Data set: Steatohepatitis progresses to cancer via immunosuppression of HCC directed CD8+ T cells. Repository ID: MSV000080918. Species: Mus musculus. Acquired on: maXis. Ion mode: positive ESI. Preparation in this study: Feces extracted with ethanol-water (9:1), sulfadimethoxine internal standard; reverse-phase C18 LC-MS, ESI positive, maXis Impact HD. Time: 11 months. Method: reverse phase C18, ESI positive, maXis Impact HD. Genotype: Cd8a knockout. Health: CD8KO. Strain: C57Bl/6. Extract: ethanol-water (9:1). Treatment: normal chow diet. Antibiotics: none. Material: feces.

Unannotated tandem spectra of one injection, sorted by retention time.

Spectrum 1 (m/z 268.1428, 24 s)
86.0966 6
132.0783 12
132.1029 14
137.0466 100
138.0501 6

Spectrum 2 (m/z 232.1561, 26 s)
85.0277 16
86.0950 9
98.9744 8
100.0758 8
106.0479 12
126.0578 10
128.9548 8
132.1031 46
137.0125 12
137.0445 19
145.0574 9
153.0423 9
158.0128 9
158.9983 9
161.9641 12
180.0076 9
199.9875 12
202.9867 9
204.0203 26
208.9722 9
215.0213 9
232.1572 100

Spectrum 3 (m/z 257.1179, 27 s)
86.0963 42
104.1036 13
123.0552 11
126.0672 12
128.0776 17
129.0204 10
130.0478 10
132.1046 100
137.0460 57
138.0482 9
155.9712 9
159.0306 13
163.0114 15
172.0747 11
173.9883 15
192.0004 11
196.0255 13
206.9342 10
209.9950 13
229.2262 11
239.0716 12
239.1464 10

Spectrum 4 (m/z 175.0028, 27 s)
83.0409 23
84.0400 24
111.0183 26
129.9949 23
130.0495 19
130.0897 100
132.9606 21
133.9245 29
135.0686 27
140.0175 23
140.9939 24
141.0183 20
157.0957 25
158.0218 21
158.0945 43
158.9826 19
159.0318 26
159.0597 32
159.0776 68
160.9756 26
165.0058 43
170.9822 18

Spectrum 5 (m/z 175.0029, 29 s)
84.0419 32
86.0933 9
95.0123 10
102.9729 21
112.0896 23
114.0638 16
130.0503 23
130.0891 37
130.9661 21
131.0330 13
132.9404 12
132.9591 14
133.0127 12
135.0329 18
138.9632 10
151.9411 9
155.9743 18
156.9783 9
159.0771 26
160.0748 9
163.0083 18
175.0010 100

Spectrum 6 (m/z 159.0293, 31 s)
83.1163 5
86.0582 4
97.9659 6
98.9767 6
114.0609 5
116.9851 9
125.0055 9
141.9599 12
159.0286 100

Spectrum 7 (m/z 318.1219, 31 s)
120.0819 8
128.0706 5
136.0741 14
137.0471 100
147.0428 4
153.0426 14
165.0551 8
165.0702 5
166.0895 7
172.9609 4
182.0825 30
183.0869 5
218.0162 5
219.9984 4
277.0251 7
316.0139 5

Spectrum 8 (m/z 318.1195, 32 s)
84.0837 6
119.0419 7
124.0455 7
136.0701 19
137.0466 100
138.0543 16
141.0683 7
147.0413 6
153.0389 9
159.0664 6
165.9851 9
171.0140 5
182.0813 94
183.0826 13
189.0402 5
205.9634 5
206.1093 7
206.9968 8
263.0287 7
267.0590 7
273.0161 7
296.9414 6

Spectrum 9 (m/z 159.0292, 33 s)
86.0928 6
95.0799 8
97.9695 25
98.0621 8
98.9716 7
99.8868 4
104.0750 10
113.9609 5
125.0822 6
133.9883 7
141.9587 8
143.0705 9
153.9601 7
159.0287 100

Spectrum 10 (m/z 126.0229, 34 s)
80.9923 6
84.9586 81
108.0117 5
109.0310 6
110.0244 7
112.9687 6
126.0230 100

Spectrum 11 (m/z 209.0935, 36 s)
86.0949 26
100.9901 5
120.0415 5
122.0305 5
126.0061 4
132.0427 5
132.1028 100
136.0771 12
145.0478 7
150.0094 7
160.0075 8
190.1146 4
191.9714 4
192.0631 11
209.0938 10

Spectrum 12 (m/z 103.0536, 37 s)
88.0239 11
103.0526 100

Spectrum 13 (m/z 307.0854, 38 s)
81.0660 8
84.0430 40
95.0853 9
116.0176 9
130.0502 100
131.0503 10
132.0945 9
135.1213 9
140.0149 11
147.1187 8
162.0252 9
177.0358 25
179.0511 24
179.1507 8
199.0757 10
199.1719 11
231.0460 25
235.0228 14
239.0606 11
263.2415 28
305.2429 9
307.0856 49

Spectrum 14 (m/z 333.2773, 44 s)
109.1026 6
120.0803 18
126.9908 8
135.0967 6
145.0587 5
157.0682 6
165.9711 5
166.0869 13
173.2127 5
193.0062 6
202.0617 7
214.1208 5
230.0367 7
243.0731 10
272.0151 5
273.1498 6
291.0456 5
313.2758 5
319.1823 5
324.1341 10
331.2642 100
333.2794 70

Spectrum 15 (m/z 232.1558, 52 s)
85.0278 28
95.0488 11
113.9650 8
117.0719 10
119.1119 8
164.9795 5
169.1253 11
170.0851 11
170.9895 8
173.0855 15
180.9178 12
208.9633 11
214.0444 8
214.0718 8
221.0717 10
222.0406 9
232.1595 100

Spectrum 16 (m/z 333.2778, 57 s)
85.0988 13
108.0923 13
109.0990 15
117.0692 11
120.0818 33
121.0835 11
121.1039 12
130.0508 15
149.0618 19
166.0867 60
173.0938 10
210.0787 11
210.9510 11
230.0485 11
261.1804 13
269.2314 11
286.2837 11
309.0436 11
313.2220 17
329.2077 13
331.2659 93
333.2787 100

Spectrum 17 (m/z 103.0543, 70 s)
86.0602 8
103.0537 100

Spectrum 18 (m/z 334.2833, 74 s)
79.0541 22
95.0852 22
112.0535 22
120.0849 65
121.0827 47
129.0717 20
135.0830 28
145.1001 26
151.9987 26
166.0875 72
167.0921 43
184.0946 20
204.1914 41
209.0224 29
235.9674 21
244.9156 22
246.2290 22
266.1421 23
291.0468 27
295.1899 21
332.2644 100
334.2818 47

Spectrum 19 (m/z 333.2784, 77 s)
120.0818 19
121.0343 4
133.1046 4
137.1295 4
140.0712 4
148.0680 4
159.1006 7
166.0869 39
167.0864 7
169.1227 4
182.1279 5
187.1552 4
190.0694 6
205.2016 4
241.1166 5
246.9111 5
258.2388 4
274.0984 4
277.0885 6
331.1959 6
331.2646 54
333.2768 100

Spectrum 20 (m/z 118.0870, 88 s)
116.9915 6
117.0756 9
118.0585 12
118.0877 100

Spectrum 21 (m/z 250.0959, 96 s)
107.0727 5
136.0634 100
137.0449 10
226.0583 5
231.0796 5
244.1438 6
250.0942 53

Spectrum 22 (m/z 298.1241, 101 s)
83.0853 13
90.0578 11
111.0815 10
120.0811 11
130.0628 11
131.0560 13
136.0645 34
149.0445 43
166.0163 11
166.0754 100
167.0729 23
169.1636 12
234.1159 48
240.0962 13
244.0602 13
252.0065 10
252.1289 20
262.1096 28
274.1562 11
280.0589 11
280.1175 42
281.1270 25

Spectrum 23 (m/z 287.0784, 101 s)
86.0945 14
97.0277 41
112.0510 88
136.0635 100
137.0670 15
139.0500 11
154.0612 31
165.0515 12
167.0850 14
172.0536 12
203.1178 11
215.1453 15
218.1458 12
242.0085 11
242.1402 11
243.0547 14
244.1624 13
257.2506 50
281.1803 12
285.2555 15
285.2815 13
287.0748 26

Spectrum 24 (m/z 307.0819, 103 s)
81.0726 7
88.0409 7
95.0817 6
97.0276 8
129.1042 11
135.0308 14
136.0625 82
137.0658 6
140.8213 9
152.0591 100
153.0436 17
157.0497 6
179.1808 8
181.1549 6
193.1586 6
228.9502 7
282.1300 6
289.0303 7
300.6920 8
305.1471 8
305.1812 10
305.2510 8

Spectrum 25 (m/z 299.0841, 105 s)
86.0968 12
110.0771 6
120.0796 10
125.9854 6
136.0639 100
137.0646 21
138.0556 5
166.0768 11
187.1085 7
188.0745 6
192.1126 6
203.1014 7
224.0605 6
239.1505 6
252.0658 8
255.1087 6
268.1013 7
269.1653 6
280.1243 9
281.1316 7
297.1413 17
299.0837 12

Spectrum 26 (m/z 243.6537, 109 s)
86.0965 100
87.0983 38
114.0643 74
119.0566 47
126.0951 47
155.9694 36
172.1236 49
176.1002 50
176.1228 38
177.9566 50
183.1079 44
184.1563 42
185.1680 54
189.1289 47
193.1333 40
198.0091 38
203.9419 50
211.1433 60
224.1514 38
225.1661 46
228.1414 47
242.1511 49

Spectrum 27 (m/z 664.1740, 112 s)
131.0449 8
160.0127 5
183.1101 6
188.0689 4
205.1024 7
259.1159 5
260.1194 7
261.1146 4
437.1558 33
464.2526 8
548.1842 5
566.1961 37
567.2236 8
568.2094 4
569.1951 4
589.1243 5
619.2888 4
627.2974 5
662.3014 10
662.3423 12
662.5634 5
664.1721 100

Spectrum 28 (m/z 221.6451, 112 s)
86.0959 69
112.9931 9
115.0559 9
115.9790 7
120.0815 13
124.0857 9
132.0806 9
140.0797 10
143.1185 100
144.1220 17
159.9722 19
160.0101 8
172.1143 7
175.1226 49
176.1249 9
177.9835 9
183.0076 8
183.1045 8
198.0417 7
199.0019 9
205.2073 12
214.0576 8

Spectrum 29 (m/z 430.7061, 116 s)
86.0951 3
110.0721 8
120.0794 4
129.1079 3
169.1015 3
173.1324 4
175.1215 5
191.0927 3
195.1155 3
215.1398 5
231.1172 4
257.1415 3
272.1329 7
285.1324 3
287.1541 5
289.1622 4
323.1773 3
333.1511 3
365.2247 4
366.2010 5
428.2487 3
430.7056 100

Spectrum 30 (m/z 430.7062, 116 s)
102.0551 4
110.0707 11
112.0870 5
133.0592 4
159.0749 6
173.0945 4
185.0943 4
212.1026 6
228.1097 3
240.1105 4
244.1277 4
247.1144 4
257.1523 4
366.1851 4
371.2012 3
390.2196 3
398.7225 4
400.1777 4
421.6987 4
426.6950 4
428.2453 5
430.7066 100
